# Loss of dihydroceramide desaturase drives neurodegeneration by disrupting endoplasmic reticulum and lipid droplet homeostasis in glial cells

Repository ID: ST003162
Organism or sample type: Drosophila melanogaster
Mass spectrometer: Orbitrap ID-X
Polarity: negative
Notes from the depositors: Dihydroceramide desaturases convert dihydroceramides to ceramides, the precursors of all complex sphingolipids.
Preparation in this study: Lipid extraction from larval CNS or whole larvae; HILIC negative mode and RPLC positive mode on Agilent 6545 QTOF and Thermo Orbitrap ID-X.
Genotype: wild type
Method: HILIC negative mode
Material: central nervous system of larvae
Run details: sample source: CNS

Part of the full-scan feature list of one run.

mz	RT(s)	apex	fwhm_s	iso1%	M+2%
303.053	387	9.8e3	7	-	-
169.012	387	5.6e3	9	-	-
106.041	387	4.8e3	34	-	-
317.028	387	4.6e3	7	-	-
130.023	387	3.0e3	11	-	-
250.008	387	2.7e3	7	-	-
74.991	387	2.7e3	7	-	-
104.034	389	1.3e4	13	-	-
129.018	389	1.3e4	9	-	-
328.981	389	5.3e3	9	-	-
87.045	389	4.2e3	7	-	-
160.025	389	2.8e3	13	-	-
182.059	389	2.6e3	18	-	-
93.019	391	3.9e3	86	-	-
102.020	391	3.6e3	21	-	-
136.040	391	2.9e3	11	-	-
176.044	391	2.7e3	13	-	-
94.030	391	2.2e3	25	-	-
96.969	393	1.5e4	11	-	-
100.986	393	8.9e3	15	-	-
154.947	393	8.5e3	9	-	-
99.019	393	7.5e3	39	-	-
137.035	393	4.8e3	15	-	-
75.009	393	4.6e3	13	-	-
235.954	393	4.5e3	8	-	-
155.046	393	3.9e3	13	-	-
154.026	393	3.8e3	44	-	-
94.013	393	3.8e3	36	-	-
133.014	393	3.7e3	11	-	-
162.982	393	3.7e3	38	-	-
100.040	393	2.6e3	13	-	-
143.108	393	2.4e3	13	-	-
90.971	393	2.3e3	11	-	-
153.030	393	2.2e3	13	-	-
103.015	393	2.1e3	13	-	-
123.056	393	1.9e3	10	-	-
122.906	393	1.8e3	11	-	-
155.036	393	1.7e3	20	-	-
166.957	393	1.7e3	8	-	-
89.024	395	1.6e4	147	-	-
116.035	395	1.2e4	19	-	-
229.012	395	9.7e3	10	-	-
236.031	395	8.6e3	8	-	-
82.030	395	8.3e3	32	-	-
194.906	395	8.0e3	8	-	-
105.936	395	5.8e3	17	-	-
130.051	395	5.6e3	19	-	-
96.009	395	5.1e3	11	-	-
141.030	395	4.5e3	13	-	-
111.056	395	3.6e3	17	-	-
170.997	395	3.6e3	11	-	-
146.046	395	3.1e3	11	-	-
108.020	395	2.7e3	30	-	-
112.004	395	2.5e3	15	-	-
174.946	395	2.4e3	15	-	-
156.041	395	2.1e3	10	-	-
96.985	395	1.8e3	11	-	-
214.045	397	2.1e4	8	-	-
258.039	397	1.5e4	8	-	-
78.958	397	1.2e4	11	-	-
122.907	397	7.0e3	10	-	-
312.026	397	4.1e3	6	-	-
140.917	397	3.9e3	10	-	-
116.934	397	3.6e3	11	-	-
96.960	397	3.1e3	11	-	-
274.105	397	2.7e3	8	-	-
118.951	397	2.4e3	19	-	-
314.880	399	2.6e3	9	-	-
136.962	399	2.0e3	25	-	-
96.978	401	3.3e3	6	-	-
308.058	403	4.5e3	67	-	-
608.838	403	3.8e3	11	-	-
644.907	403	3.1e3	17	-	-
124.040	403	2.2e3	21	-	-
742.882	403	1.8e3	13	-	-
98.974	404	1.5e4	13	-	-
512.825	404	1.5e4	15	-	-
414.847	404	6.9e3	19	-	-
135.945	404	6.1e3	15	12	40
158.923	404	5.2e3	11	-	-
586.856	404	4.6e3	13	-	-
510.860	404	4.1e3	21	-	-
196.892	404	4.0e3	9	-	-
197.895	404	3.3e3	34	-	-
298.070	404	3.2e3	9	-	-
294.928	404	3.1e3	15	-	-
98.973	404	2.7e3	13	-	-
142.041	404	1.9e3	8	-	-
610.802	406	1.8e4	15	6	-
176.933	406	1.8e4	8	-	-
194.943	406	1.6e4	15	-	-
488.880	406	8.2e3	11	-	-
118.951	406	6.8e3	32	-	-
80.963	406	4.0e3	15	-	-
171.102	406	2.3e3	23	-	-
159.965	406	2.1e3	9	-	-
194.900	406	2.1e3	25	-	-
115.051	406	2.0e3	11	-	-
300.049	406	1.9e3	9	-	-
88.004	408	3.3e3	10	-	-
157.123	408	3.3e3	11	-	-
116.934	408	2.9e3	15	-	-
127.051	408	2.6e3	13	-	-
180.952	408	2.5e3	15	-	-
97.974	408	2.5e3	11	-	-
194.938	408	2.4e3	13	-	-
100.040	408	1.9e3	13	-	-
347.040	410	7.7e3	10	-	-
116.928	410	4.3e3	8	-	-
198.918	410	3.6e3	65	-	-
302.533	410	3.1e3	11	-	-
93.035	410	2.3e3	17	-	-
706.817	410	2.2e3	29	-	-
644.910	412	2.9e3	19	-	-
129.055	412	2.7e3	11	-	-
118.041	412	2.6e3	13	-	-
87.045	412	2.4e3	10	-	-
144.975	412	2.2e3	11	-	-
123.056	412	1.8e3	21	-	-
412.883	414	8.0e3	42	-	-
134.047	414	7.8e3	8	-	-
133.009	414	3.0e3	11	-	-
341.109	414	2.3e3	17	-	-
742.889	414	2.0e3	17	-	-
94.030	414	1.8e3	11	-	-
115.002	416	1.3e4	11	-	-
230.991	416	1.2e4	17	-	-
275.022	416	8.1e3	8	-	-
174.956	416	6.6e3	11	-	-
96.961	416	4.7e3	13	-	-
510.861	416	4.6e3	25	-	-
101.024	416	4.4e3	8	-	-
608.838	416	3.5e3	21	-	-
110.025	416	2.2e3	11	-	-
274.025	416	2.0e3	8	-	-
134.016	418	7.6e3	13	-	-
107.025	418	4.5e3	10	-	-
179.056	418	4.3e3	8	-	-
142.051	418	4.0e3	13	-	-
133.011	418	3.7e3	17	-	-
102.020	418	3.6e3	17	-	-
71.014	418	2.7e3	15	-	-
107.050	418	2.4e3	23	-	-
100.040	418	2.4e3	8	-	-
488.879	418	2.3e3	8	-	-
333.060	418	2.2e3	10	-	-
91.030	420	2.0e4	13	-	-
140.011	420	1.7e4	8	-	-
152.986	420	4.9e3	11	-	-
91.029	420	4.0e3	11	-	-
118.041	420	2.7e3	8	-	-
112.040	420	2.1e3	10	-	-
135.045	422	5.0e3	8	-	-
107.934	422	2.4e3	19	-	-
144.056	422	2.1e3	21	-	-
148.051	422	2.0e3	21	-	-
105.046	422	1.9e3	21	-	-
114.936	424	7.9e3	27	-	-
125.900	424	5.1e3	27	-	-
160.025	424	4.2e3	15	-	-
133.040	424	3.4e3	19	-	-
87.045	424	3.3e3	34	-	-
127.051	424	2.7e3	10	-	-
143.107	424	2.1e3	27	-	-
531.922	424	1.9e3	11	-	-
632.784	424	1.8e3	29	-	-
334.880	425	1.2e4	38	-	-
255.229	425	9.7e3	17	-	-
157.123	425	4.7e3	13	-	-
147.030	425	4.2e3	10	-	-
85.029	425	3.3e3	29	-	-
237.989	425	2.9e3	15	-	-
142.041	425	2.7e3	31	-	-
171.102	425	2.5e3	17	-	-
81.046	425	2.4e3	10	-	-
123.056	425	2.3e3	8	-	-
103.015	425	2.2e3	8	-	-
132.056	425	2.0e3	32	-	-
98.025	427	2.1e4	34	-	-
254.913	427	1.6e4	25	-	-
236.903	427	1.1e4	29	-	-
135.945	427	5.8e3	31	-	-
314.906	427	5.5e3	57	-	-
94.013	427	4.4e3	13	-	-
116.034	427	4.0e3	8	-	-
164.071	427	2.6e3	34	-	-
159.965	427	2.4e3	13	-	-
100.040	427	2.3e3	11	-	-
534.807	427	2.3e3	25	-	-
98.967	427	1.9e3	23	-	-
171.139	427	1.8e3	48	-	-
127.015	427	1.8e3	29	-	-
116.025	429	5.7e3	57	-	-
76.970	429	4.8e3	27	-	-
96.009	429	4.6e3	25	-	-
170.997	429	4.0e3	52	-	-
109.041	429	4.0e3	15	-	-
144.975	429	3.8e3	23	-	-
196.892	429	3.7e3	27	-	-
110.025	429	3.3e3	15	-	-
129.056	429	3.3e3	19	-	-
115.051	429	2.9e3	46	-	-
118.041	429	2.9e3	13	-	-
158.036	429	2.5e3	17	-	-
258.002	429	2.3e3	13	-	-
154.942	429	2.2e3	31	-	-
88.004	431	4.3e3	27	-	-
130.931	431	3.8e3	42	-	-
129.019	431	3.3e3	19	-	-
112.040	431	2.9e3	13	-	-
108.020	431	2.6e3	15	-	-
93.035	431	2.5e3	21	-	-
123.056	431	2.3e3	8	-	-
133.012	433	1.4e4	8	-	-
114.936	433	8.1e3	10	-	-
523.998	433	5.7e3	11	-	-
130.051	433	4.6e3	13	-	-
106.041	433	4.1e3	19	-	-
356.999	433	4.0e3	19	-	-
96.977	433	3.7e3	38	-	-
314.880	433	3.3e3	21	-	-
105.046	433	2.9e3	21	-	-
144.020	433	2.7e3	31	-	-
621.978	433	2.0e3	11	-	-
346.056	433	1.9e3	8	-	-
260.026	433	1.8e3	8	-	-
512.825	433	1.7e3	13	-	-
216.928	435	9.8e3	65	-	-
147.030	435	5.3e3	11	-	-
132.020	435	5.0e3	25	-	-
157.123	435	5.0e3	13	-	-
132.056	435	3.1e3	17	-	-
111.056	435	3.0e3	25	-	-
148.051	435	2.8e3	19	-	-
158.036	435	2.7e3	8	-	-
122.025	435	2.5e3	19	-	-
81.046	435	2.4e3	11	-	-
155.046	435	2.4e3	42	-	-
86.025	435	2.3e3	10	-	-
212.835	435	2.0e3	42	-	-
146.036	435	1.8e3	13	-	-
115.076	435	1.8e3	40	-	-
138.970	435	1.8e3	17	-	-
87.003	435	1.8e3	23	-	-
116.928	437	1.5e4	17	-	-
194.906	437	8.7e3	13	-	-
135.045	437	6.3e3	23	-	-
138.031	437	3.7e3	15	-	-
118.951	437	3.6e3	11	-	-
180.952	437	3.1e3	63	-	-
159.965	437	2.5e3	8	-	-
336.887	437	2.2e3	21	-	-
85.004	437	2.1e3	34	-	-
356.861	437	1.9e3	36	-	-
132.929	437	1.9e3	11	-	-
101.061	437	1.7e3	13	-	-
173.494	439	4.4e3	17	-	-
91.040	439	4.3e3	31	-	-
110.025	439	3.3e3	13	-	-
118.041	439	3.2e3	8	-	-
139.051	439	2.8e3	25	-	-
100.040	439	2.6e3	15	-	-
174.947	441	9.9e3	40	-	-
147.030	441	6.3e3	40	-	-
142.051	441	5.2e3	21	-	-
94.979	441	4.7e3	13	-	-
109.041	441	3.7e3	8	-	-
252.924	441	2.8e3	25	-	-
136.040	441	2.7e3	33	-	-
103.015	441	2.3e3	19	-	-
107.050	441	2.1e3	29	-	-
127.897	441	1.9e3	21	-	-
445.054	443	1.9e4	10	-	-
99.926	443	5.7e3	13	-	-
144.975	443	4.5e3	11	-	-
124.040	443	3.5e3	27	-	-
98.967	443	2.7e3	33	-	-
129.030	443	2.6e3	27	-	-
153.030	443	2.5e3	23	-	-
169.098	443	2.3e3	36	-	-
325.185	443	2.3e3	36	-	-
146.024	443	2.0e3	25	-	-
122.907	443	1.9e3	10	-	-
274.873	443	1.8e3	29	-	-
114.056	445	7.3e3	182	-	-
116.927	445	6.1e3	8	-	-
289.033	445	5.3e3	11	-	-
133.041	445	4.0e3	11	-	-
234.914	445	3.8e3	27	-	-
156.057	445	2.4e3	19	-	-
136.962	445	2.2e3	27	-	-
434.865	445	2.0e3	23	-	-
163.025	445	1.9e3	36	-	-
118.951	446	4.8e3	17	-	-
117.929	446	4.0e3	10	-	-
175.036	446	1.9e3	10	-	-
103.004	446	1.9e3	31	-	-
157.052	448	1.1e4	38	-	-
221.060	448	6.2e3	11	-	-
138.031	448	5.4e3	27	-	-
76.970	448	4.8e3	21	-	-
159.031	448	4.8e3	19	-	-
125.035	448	4.4e3	17	-	-
137.035	448	3.7e3	25	-	-
172.958	448	3.2e3	17	-	-
118.041	448	3.1e3	8	-	-
132.057	448	2.8e3	21	-	-
169.098	448	2.5e3	8	-	-
199.170	448	2.1e3	57	-	-
134.894	448	1.8e3	27	-	-
156.041	448	1.8e3	13	-	-
160.025	450	1.2e4	46	-	-
255.229	450	1.1e4	25	-	-
99.926	450	9.9e3	36	-	-
283.259	450	5.0e3	33	-	-
173.009	450	4.4e3	8	-	-
133.041	450	4.3e3	15	-	-
164.072	450	4.0e3	31	-	-
75.009	450	3.8e3	42	-	-
155.046	450	3.8e3	42	-	-
272.884	450	3.4e3	27	-	-
144.057	450	2.9e3	38	-	-
150.056	450	2.4e3	27	-	-
114.934	450	2.3e3	32	-	-
157.087	450	2.3e3	8	-	-
238.911	450	2.3e3	33	-	-
110.036	450	2.0e3	34	-	-
117.046	450	1.9e3	48	-	-
565.048	452	2.0e4	10	-	-
134.047	452	1.3e4	82	-	-
88.040	452	9.5e3	13	-	-
142.051	452	5.3e3	15	-	-
117.929	452	4.6e3	11	-	-
162.982	452	3.9e3	40	-	-
336.888	452	3.3e3	27	-	-
142.041	452	3.0e3	48	-	-
86.025	452	3.0e3	31	-	-
174.041	452	2.9e3	8	-	-
108.020	452	2.8e3	10	-	-
158.944	452	2.8e3	19	-	-
105.046	452	2.5e3	13	-	-
122.907	452	2.0e3	55	-	-
146.036	452	2.0e3	54	-	-
129.030	452	2.0e3	8	-	-
185.082	452	1.9e3	44	-	-
126.903	454	9.7e3	10	-	-
362.051	454	7.1e3	10	-	-
157.123	454	5.5e3	29	-	-
154.947	454	3.6e3	21	-	-
123.056	454	2.6e3	33	-	-
93.035	454	2.5e3	11	-	-
112.004	454	2.3e3	40	-	-
151.051	454	2.2e3	13	-	-
162.067	454	1.8e3	63	-	-
135.056	454	1.8e3	90	-	-
255.229	456	1.1e4	27	-	-
111.020	456	6.4e3	50	-	-
97.040	456	5.4e3	19	-	-
130.051	456	5.4e3	25	-	-
144.975	456	5.2e3	13	-	-
129.056	456	3.8e3	31	-	-
129.019	456	3.7e3	34	-	-
87.045	456	3.4e3	10	-	-
158.036	456	3.4e3	31	-	-
94.030	456	3.2e3	42	-	-
162.031	456	2.9e3	34	-	-
112.040	456	2.8e3	54	-	-
169.098	456	2.5e3	17	-	-
276.895	456	2.3e3	36	-	-
143.071	456	2.1e3	11	-	-
113.024	456	1.9e3	44	-	-
100.004	456	1.8e3	54	-	-
130.087	458	2.2e4	29	-	-
96.959	458	1.6e4	8	-	-
157.052	458	1.3e4	23	-	-
135.045	458	7.1e3	19	-	-
132.020	458	5.2e3	17	-	-
136.051	458	4.2e3	38	-	-
94.013	458	4.1e3	13	-	-
125.035	458	3.8e3	19	-	-
195.906	458	3.7e3	31	-	-
172.958	458	3.6e3	10	-	-
184.002	458	3.6e3	8	-	-
154.026	458	3.5e3	46	-	-
110.025	458	3.3e3	15	-	-
235.954	458	3.1e3	32	-	-
279.233	458	3.0e3	75	-	-
143.915	458	3.0e3	32	-	-
136.040	458	2.9e3	13	-	-
171.103	458	2.9e3	31	-	-
81.046	458	2.6e3	15	-	-
165.030	458	2.5e3	42	-	-
122.036	458	2.4e3	67	-	-
122.025	458	2.2e3	13	-	-
85.004	458	2.2e3	23	-	-
260.893	458	2.1e3	23	-	-
102.056	460	5.7e3	80	-	-
96.009	460	5.0e3	21	-	-
106.041	460	4.8e3	42	-	-
139.051	460	2.9e3	25	-	-
